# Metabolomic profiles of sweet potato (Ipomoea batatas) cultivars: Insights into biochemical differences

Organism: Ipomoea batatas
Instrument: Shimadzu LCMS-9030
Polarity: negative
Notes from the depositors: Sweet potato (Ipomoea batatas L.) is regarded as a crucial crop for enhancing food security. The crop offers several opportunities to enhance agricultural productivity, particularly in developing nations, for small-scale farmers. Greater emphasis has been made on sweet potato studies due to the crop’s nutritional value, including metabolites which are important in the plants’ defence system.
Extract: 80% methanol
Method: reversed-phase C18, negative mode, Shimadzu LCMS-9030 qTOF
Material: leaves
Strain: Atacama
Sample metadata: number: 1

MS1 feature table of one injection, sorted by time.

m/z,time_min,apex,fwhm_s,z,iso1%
727.247,3.68,1.4e3,3,-,-
727.178,3.68,1.3e3,2,-,-
531.763,3.68,1.3e3,3,-,-
532.604,3.68,1.2e3,9,-,-
532.710,3.68,1.1e3,8,-,-
630.088,3.68,1.1e3,5,-,-
952.245,3.68,1.7e3,7,-,-
471.152,3.68,1.7e3,8,-,-
721.158,3.68,1.5e3,10,-,-
733.164,3.68,1.4e3,6,-,-
785.160,3.68,1.4e3,6,-,-
532.737,3.68,1.4e3,3,-,-
793.175,3.68,1.1e3,2,-,-
830.194,3.68,1.1e3,3,-,-
297.065,3.68,3.8e3,5,-,-
691.140,3.68,2.8e3,3,-,-
919.254,3.68,2.4e3,3,1,49
557.062,3.68,1.3e3,5,-,-
411.134,3.68,1.3e3,6,-,-
631.085,3.68,1.3e3,2,-,-
881.198,3.68,1.2e3,2,-,-
943.264,3.68,1.2e3,3,-,-
919.265,3.69,2.4e3,2,1,48
759.255,3.69,2.1e3,3,-,-
555.112,3.69,2.0e3,8,-,-
295.051,3.69,1.8e3,6,-,-
407.054,3.69,1.7e3,4,-,-
629.081,3.69,3.2e3,8,-,-
755.278,3.69,2.4e3,3,1,45
265.054,3.69,1.9e3,4,2,38
743.182,3.69,1.8e3,14,-,-
473.130,3.69,1.5e3,5,-,-
818.179,3.69,1.1e3,7,-,-
897.204,3.70,4.5e3,5,1,42
644.048,3.70,2.8e3,6,1,66
898.179,3.70,1.5e3,4,-,-
780.176,3.70,1.3e3,4,-,-
925.212,3.70,1.2e3,3,-,-
903.211,3.70,2.7e3,4,1,47
902.241,3.70,1.3e3,6,-,-
543.046,3.70,3.6e3,7,-,-
721.199,3.70,2.7e3,4,1,35
726.176,3.70,2.6e3,7,-,-
981.247,3.70,2.2e3,6,1,56
207.051,3.70,2.0e3,4,-,-
911.194,3.70,1.5e3,3,-,-
483.117,3.70,1.1e3,8,-,-
774.194,3.70,1.1e3,2,-,-
365.051,3.71,4.9e3,5,1,26
372.081,3.71,4.2e3,4,1,35
719.149,3.71,1.6e3,7,-,-
532.683,3.71,1.4e3,7,-,-
531.599,3.71,1.3e3,5,-,-
611.142,3.71,1.2e3,3,-,-
917.234,3.71,1.1e3,3,1,87
498.605,3.71,3.3e3,8,-,-
735.215,3.71,2.7e3,3,1,38
897.176,3.71,2.6e3,4,-,-
623.161,3.71,2.3e3,6,1,44
932.225,3.71,1.6e3,3,-,-
842.212,3.71,1.3e3,4,-,-
793.171,3.71,1.2e3,5,-,-
698.131,3.71,1.1e3,6,-,-
761.190,3.71,1.1e3,3,-,-
997.254,3.71,3.1e3,9,-,-
491.120,3.71,2.0e3,5,-,-
571.077,3.71,1.8e3,5,-,-
622.157,3.71,1.8e3,4,-,-
782.193,3.71,1.7e3,4,1,80
843.178,3.71,1.3e3,4,-,-
283.086,3.71,1.2e3,9,-,-
723.116,3.72,1.7e3,5,-,-
427.125,3.72,1.6e3,4,-,-
536.107,3.72,1.2e3,3,-,-
967.241,3.72,3.7e3,7,1,49
521.130,3.72,3.2e3,5,-,-
628.151,3.72,3.2e3,4,-,-
931.222,3.72,2.7e3,5,-,-
421.165,3.72,2.1e3,5,-,-
817.182,3.72,1.8e3,6,-,-
866.198,3.72,1.8e3,9,-,-
604.169,3.72,1.6e3,4,-,-
618.183,3.72,1.6e3,3,-,-
543.119,3.72,1.4e3,4,-,-
556.634,3.72,1.2e3,8,-,-
737.135,3.72,1.2e3,4,-,-
791.164,3.73,2.6e3,8,-,-
593.152,3.73,2.1e3,5,-,-
991.203,3.73,1.8e3,3,1,59
621.146,3.73,1.7e3,5,-,-
842.173,3.73,1.5e3,3,-,-
386.118,3.73,1.3e3,4,-,-
544.049,3.73,1.2e3,7,-,-
495.245,3.73,1.2e3,5,-,-
531.608,3.73,1.1e3,2,-,-
607.129,3.73,1.1e3,3,-,-
206.082,3.73,4.2e3,4,-,-
815.171,3.73,3.3e3,5,1,42
876.222,3.73,2.9e3,4,1,56
619.170,3.73,2.8e3,3,1,44
529.106,3.73,2.8e3,6,-,-
469.137,3.73,1.6e3,6,-,-
563.235,3.73,3.9e3,4,1,27
679.167,3.73,2.5e3,3,-,-
547.630,3.73,1.9e3,5,-,-
239.092,3.73,1.8e3,4,-,-
563.643,3.73,1.7e3,5,-,-
375.131,3.73,1.5e3,4,-,-
652.182,3.73,1.1e3,1,-,-
977.202,3.74,4.3e3,9,-,-
667.153,3.74,3.3e3,5,-,-
865.194,3.74,3.3e3,5,-,-
465.105,3.74,2.1e3,4,-,-
601.175,3.74,2.1e3,4,-,-
963.241,3.74,2.1e3,3,1,54
659.128,3.74,1.8e3,4,-,-
792.170,3.74,1.7e3,5,-,-
803.192,3.74,1.4e3,6,-,-
720.156,3.74,1.3e3,8,-,-
421.136,3.74,1.3e3,4,-,-
637.175,3.74,1.3e3,3,-,-
281.139,3.74,1.2e3,3,-,-
635.163,3.74,3.5e3,3,1,49
596.081,3.74,3.0e3,6,-,-
526.121,3.74,2.4e3,4,2,60
543.079,3.74,2.1e3,4,1,41
461.062,3.74,1.8e3,2,-,-
542.137,3.74,1.8e3,4,-,-
983.215,3.74,1.8e3,4,-,-
575.140,3.74,1.6e3,6,-,-
470.084,3.74,1.3e3,3,-,-
781.175,3.74,1.2e3,6,-,-
964.237,3.74,1.2e3,2,-,-
899.176,3.74,1.2e3,1,-,-
499.606,3.74,1.1e3,8,-,-
591.135,3.75,1.8e3,6,-,-
961.226,3.75,1.4e3,3,-,-
996.204,3.75,1.2e3,10,-,-
203.092,3.75,4.0e3,4,-,-
629.074,3.75,2.8e3,2,-,-
895.198,3.75,2.4e3,6,1,56
338.095,3.75,2.2e3,4,-,-
692.162,3.75,2.1e3,9,-,-
779.204,3.75,1.9e3,5,-,-
461.058,3.75,1.7e3,5,-,-
843.195,3.75,1.6e3,3,-,-
801.189,3.75,1.5e3,5,-,-
668.158,3.75,1.4e3,7,-,-
929.235,3.75,1.2e3,8,-,-
477.105,3.75,1.1e3,3,-,-
485.129,3.75,3.0e3,3,1,25
499.106,3.75,2.7e3,8,-,-
439.124,3.75,2.3e3,3,-,-
978.205,3.75,2.3e3,6,-,-
425.112,3.75,2.3e3,6,-,-
823.192,3.75,1.9e3,4,-,-
872.224,3.75,1.6e3,12,-,-
383.008,3.75,1.5e3,5,-,-
653.174,3.75,1.4e3,7,-,-
441.141,3.75,1.4e3,5,-,-
939.221,3.75,1.3e3,2,-,-
409.591,3.75,1.3e3,5,-,-
247.082,3.75,1.2e3,3,-,-
681.185,3.75,1.1e3,3,-,-
542.639,3.75,1.1e3,3,-,-
754.172,3.75,1.1e3,2,-,-
469.082,3.76,4.1e3,3,-,-
697.168,3.76,2.3e3,11,1,35
691.134,3.76,2.1e3,6,-,-
385.164,3.76,2.1e3,2,-,-
741.170,3.76,1.7e3,2,-,-
751.155,3.76,1.6e3,6,1,70
639.147,3.76,1.4e3,2,-,-
307.066,3.76,1.3e3,2,-,-
722.157,3.76,1.3e3,3,-,-
543.122,3.76,1.2e3,2,-,-
429.177,3.76,1.2e3,4,-,-
345.100,3.76,1.1e3,3,-,-
449.109,3.76,3.9e3,3,1,29
662.128,3.76,3.4e3,7,-,-
883.196,3.76,3.1e3,6,1,59
901.236,3.76,2.7e3,7,-,-
467.160,3.76,2.6e3,4,1,31
595.132,3.76,2.5e3,3,1,48
523.118,3.76,2.5e3,8,2,56
708.163,3.76,2.4e3,5,-,-
564.141,3.76,1.9e3,5,-,-
469.046,3.76,1.7e3,3,-,-
597.081,3.76,1.6e3,3,-,-
608.139,3.76,1.6e3,3,-,-
500.116,3.76,1.5e3,3,-,-
650.157,3.76,1.5e3,2,-,-
488.097,3.76,1.5e3,2,-,-
357.215,3.76,1.5e3,3,-,-
661.161,3.76,1.4e3,2,-,-
666.647,3.76,1.2e3,8,-,-
603.130,3.76,1.2e3,3,-,-
699.161,3.76,4.7e3,2,1,36
605.152,3.76,4.3e3,3,1,30
597.129,3.76,4.1e3,2,1,41
691.143,3.76,2.6e3,2,-,-
787.176,3.76,1.9e3,3,1,59
521.098,3.76,1.7e3,3,-,-
524.124,3.76,1.6e3,4,-,-
522.108,3.76,1.5e3,3,2,49
727.184,3.76,1.5e3,6,-,-
269.082,3.76,1.5e3,4,-,-
357.061,3.76,1.4e3,3,-,-
457.135,3.76,1.4e3,2,-,-
855.199,3.76,1.4e3,4,-,-
871.181,3.76,1.3e3,1,-,-
587.105,3.76,1.2e3,6,-,-
813.189,3.76,1.2e3,6,-,-
547.111,3.77,4.2e3,3,-,-
530.124,3.77,2.8e3,4,2,43
827.154,3.77,2.0e3,2,-,-
715.129,3.77,1.8e3,4,-,-
721.148,3.77,1.8e3,4,-,-
690.153,3.77,1.8e3,4,-,-
349.187,3.77,1.6e3,3,-,-
785.191,3.77,1.5e3,2,-,-
651.152,3.77,1.2e3,1,-,-
827.211,3.77,1.2e3,4,-,-
393.038,3.77,4.3e3,2,1,25
881.182,3.77,3.3e3,3,1,47
609.144,3.77,2.1e3,3,-,-
955.248,3.77,1.8e3,3,1,60
927.222,3.77,1.8e3,6,1,61
573.057,3.78,2.2e3,4,-,-
985.211,3.78,2.1e3,3,1,56
808.211,3.78,2.0e3,2,1,58
853.218,3.78,1.8e3,3,1,48
799.211,3.78,1.6e3,4,1,46
633.054,3.78,1.2e3,2,-,-
575.018,3.78,1.2e3,4,-,-
597.101,3.78,4.0e3,6,1,32
427.183,3.78,3.5e3,3,-,-
766.199,3.78,2.7e3,3,1,58
899.140,3.78,1.5e3,2,-,-
633.059,3.78,1.1e3,3,-,-
819.218,3.78,1.8e3,3,-,-
481.092,3.78,1.2e3,5,-,-
883.231,3.79,4.1e3,3,1,52
512.687,3.79,1.1e3,3,-,-
615.046,3.79,2.5e3,6,-,-
781.139,3.79,1.8e3,4,-,-
514.889,3.79,1.7e3,3,-,-
513.066,3.79,1.2e3,2,-,-
516.873,3.80,1.8e3,15,-,-
516.615,3.80,3.2e3,1,1,44
512.868,3.80,1.4e3,2,-,-
512.437,3.80,1.2e3,1,-,-
515.049,3.80,4.9e3,2,2,42
515.515,3.80,4.0e3,6,-,-
781.640,3.80,1.3e3,3,2,60
516.955,3.80,1.1e3,2,-,-
517.515,3.81,1.6e3,4,-,-
746.099,3.81,1.2e3,4,1,47
357.119,3.81,1.1e3,6,-,-
516.635,3.81,5.0e3,14,-,-
515.994,3.81,3.7e3,2,-,-
512.930,3.81,1.6e3,2,2,54
513.018,3.81,1.4e3,2,-,-
615.092,3.81,1.1e3,11,-,-
335.078,3.81,2.2e3,6,-,-
512.670,3.81,1.1e3,3,-,-
517.558,3.82,2.1e3,14,-,-
514.927,3.82,1.3e3,2,-,-
518.074,3.82,1.3e3,13,-,-
354.008,3.82,1.1e3,2,-,-
512.707,3.83,1.5e3,2,-,-
257.558,3.83,2.5e3,10,2,27
741.208,3.83,2.0e3,4,-,-
627.108,3.83,2.6e3,12,-,-
927.259,3.83,2.2e3,8,1,48
512.912,3.83,1.2e3,2,-,-
629.049,3.84,4.1e3,10,1,27
821.108,3.84,4.1e3,4,-,-
297.065,3.84,2.9e3,4,-,-
739.062,3.85,2.6e3,3,-,-
823.108,3.85,1.1e3,3,-,-
913.116,3.85,2.8e3,3,1,44
575.141,3.85,2.2e3,3,1,25
346.070,3.85,2.0e3,5,-,-
666.208,3.85,1.5e3,4,-,-
797.142,3.85,1.4e3,11,-,-
740.192,3.85,1.1e3,3,-,-
881.218,3.86,2.7e3,3,1,48
535.110,3.86,2.5e3,4,-,-
579.136,3.86,1.7e3,5,-,-
898.210,3.86,1.5e3,7,-,-
433.208,3.86,1.4e3,5,-,-
805.077,3.86,2.7e3,8,1,42
677.064,3.86,1.3e3,2,-,-
512.940,3.86,1.2e3,3,-,-
512.695,3.86,1.1e3,2,-,-
395.149,3.86,4.7e3,4,1,19
813.205,3.86,4.1e3,3,1,59
743.163,3.86,3.6e3,3,1,40
903.202,3.86,1.8e3,4,1,43
701.139,3.86,1.6e3,4,-,-
895.195,3.86,1.5e3,8,1,52
872.177,3.86,1.1e3,5,-,-
516.587,3.87,4.5e3,14,-,-
991.149,3.87,1.4e3,2,-,-
919.103,3.87,1.4e3,5,-,-
726.175,3.87,1.2e3,4,1,68
845.089,3.87,4.5e3,4,1,42
407.054,3.87,4.1e3,3,1,22
805.203,3.87,2.3e3,5,1,45
981.225,3.87,2.2e3,3,-,-
883.142,3.87,2.1e3,5,1,59
367.013,3.87,2.0e3,5,-,-
469.047,3.87,1.9e3,3,-,-
812.196,3.87,1.9e3,3,-,-
599.146,3.87,1.6e3,5,-,-
513.713,3.87,1.5e3,3,-,-
661.160,3.87,1.4e3,3,-,-
835.176,3.87,1.4e3,5,1,56
512.102,3.87,1.1e3,3,-,-
302.039,3.88,2.6e3,5,1,22
983.286,3.88,1.7e3,10,1,51
517.594,3.88,2.5e3,14,-,-
517.731,3.88,2.3e3,13,-,-
927.191,3.88,1.5e3,5,1,47
417.083,3.88,1.3e3,5,-,-
811.193,3.88,3.8e3,4,-,-
440.110,3.88,1.6e3,6,-,-
517.809,3.88,1.2e3,16,-,-
980.219,3.89,3.9e3,5,-,-
993.232,3.89,1.8e3,6,1,53
514.205,3.89,1.4e3,3,-,-
373.084,3.89,1.4e3,6,-,-
969.268,3.89,1.3e3,5,-,-
517.914,3.89,1.1e3,3,-,-
516.986,3.89,1.7e3,17,-,-
518.646,3.89,1.5e3,9,-,-
516.931,3.89,1.2e3,8,-,-
513.054,3.89,1.2e3,3,-,-
512.843,3.89,1.1e3,2,-,-
729.147,3.89,1.1e3,10,-,-
516.805,3.90,3.0e3,13,-,-
516.841,3.90,2.9e3,14,2,38
516.287,3.90,2.6e3,12,-,-
512.611,3.90,1.8e3,3,-,-
511.049,3.90,1.5e3,1,-,-
518.702,3.90,1.1e3,12,-,-
516.183,3.90,4.4e3,13,2,101
516.773,3.90,4.1e3,11,-,-
516.744,3.90,3.6e3,15,-,-
514.758,3.90,1.6e3,1,-,-
513.011,3.90,1.5e3,3,2,78
512.900,3.90,1.5e3,2,-,-
512.575,3.90,1.4e3,3,-,-
518.731,3.90,1.2e3,13,-,-
518.574,3.90,1.1e3,12,-,-
515.835,3.90,4.6e3,13,-,-
516.395,3.90,3.5e3,9,-,-
516.529,3.90,2.6e3,13,-,-
517.019,3.90,2.3e3,13,1,52
354.009,3.90,2.1e3,2,-,-
514.906,3.90,2.0e3,4,-,-
516.956,3.90,1.7e3,6,-,-
513.793,3.90,1.5e3,1,-,-
514.801,3.90,1.1e3,5,-,-
515.546,3.91,4.7e3,4,3,112
517.673,3.91,2.3e3,12,-,-
517.759,3.91,2.2e3,8,1,44
517.174,3.91,2.0e3,5,-,-
518.612,3.91,2.0e3,10,-,-
512.943,3.91,1.6e3,2,3,51
518.675,3.91,1.4e3,9,-,-
512.715,3.91,1.4e3,2,-,-
512.754,3.91,1.3e3,2,2,66
513.645,3.91,1.2e3,2,-,-
517.297,3.91,1.2e3,12,-,-
516.663,3.91,4.0e3,14,-,-
989.239,3.91,2.2e3,5,1,49
517.644,3.91,2.2e3,14,-,-
512.137,3.91,1.5e3,5,-,-
517.784,3.91,1.4e3,14,-,-
921.178,3.91,1.3e3,3,1,46
517.834,3.91,1.1e3,4,-,-
512.621,3.91,1.1e3,3,-,-
516.073,3.91,4.5e3,4,-,-
516.556,3.91,3.9e3,12,2,68
517.091,3.91,2.6e3,14,-,-
516.420,3.91,2.5e3,4,-,-
516.904,3.91,1.6e3,15,-,-
517.268,3.91,1.6e3,9,-,-
512.551,3.91,1.6e3,1,3,91
900.212,3.91,1.2e3,2,-,-
173.045,3.92,2.8e3,5,-,-
516.342,3.92,2.6e3,6,-,-
517.702,3.92,2.4e3,14,-,-
514.866,3.92,1.8e3,2,-,-
517.622,3.92,1.7e3,10,-,-
516.445,3.92,1.4e3,9,-,-
633.056,3.92,1.3e3,5,1,51
512.981,3.92,1.2e3,3,-,-
